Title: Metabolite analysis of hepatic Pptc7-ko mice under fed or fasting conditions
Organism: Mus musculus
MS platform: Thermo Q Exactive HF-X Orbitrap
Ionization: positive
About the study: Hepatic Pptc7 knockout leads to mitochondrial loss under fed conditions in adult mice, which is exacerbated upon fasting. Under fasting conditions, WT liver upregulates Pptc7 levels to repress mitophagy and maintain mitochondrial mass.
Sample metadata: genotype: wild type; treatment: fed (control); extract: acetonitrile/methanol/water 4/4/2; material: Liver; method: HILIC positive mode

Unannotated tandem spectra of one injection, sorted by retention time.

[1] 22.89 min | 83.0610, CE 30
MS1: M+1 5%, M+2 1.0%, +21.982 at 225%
**Very strong (over 70%)** 83.061
**Weak (up to 10%)** 56.050

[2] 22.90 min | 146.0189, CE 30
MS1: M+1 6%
**Very strong (over 70%)** 57.034 87.045 101.112
**Strong (30 to 70%)** 51.897 63.087

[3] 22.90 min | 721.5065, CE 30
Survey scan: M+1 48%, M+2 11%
**Very strong (over 70%)** 59.061

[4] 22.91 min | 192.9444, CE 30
**Very strong (over 70%)** 107.967

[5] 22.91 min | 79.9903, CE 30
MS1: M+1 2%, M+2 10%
**Very strong (over 70%)** 53.039
**Medium (10 to 30%)** 63.002 73.930

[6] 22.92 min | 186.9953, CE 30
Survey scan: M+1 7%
**Very strong (over 70%)** 104.993

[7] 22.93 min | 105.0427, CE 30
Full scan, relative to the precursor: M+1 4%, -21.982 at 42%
**Very strong (over 70%)** 50.059 61.085 72.945

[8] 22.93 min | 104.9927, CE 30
**Very strong (over 70%)** 51.940 61.085 65.030 73.090 102.871

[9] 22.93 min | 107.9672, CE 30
**Very strong (over 70%)** 81.045 93.058
**Strong (30 to 70%)** 80.050 85.884 93.896 107.967

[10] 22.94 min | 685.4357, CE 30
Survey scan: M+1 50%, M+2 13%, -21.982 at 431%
**Very strong (over 70%)** 685.436
**Weak (up to 10%)** 670.412

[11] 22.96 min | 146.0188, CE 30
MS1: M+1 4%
**Very strong (over 70%)** 87.045 121.122

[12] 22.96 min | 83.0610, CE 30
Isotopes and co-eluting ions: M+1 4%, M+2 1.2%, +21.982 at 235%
**Very strong (over 70%)** 83.061
**Weak (up to 10%)** 56.050
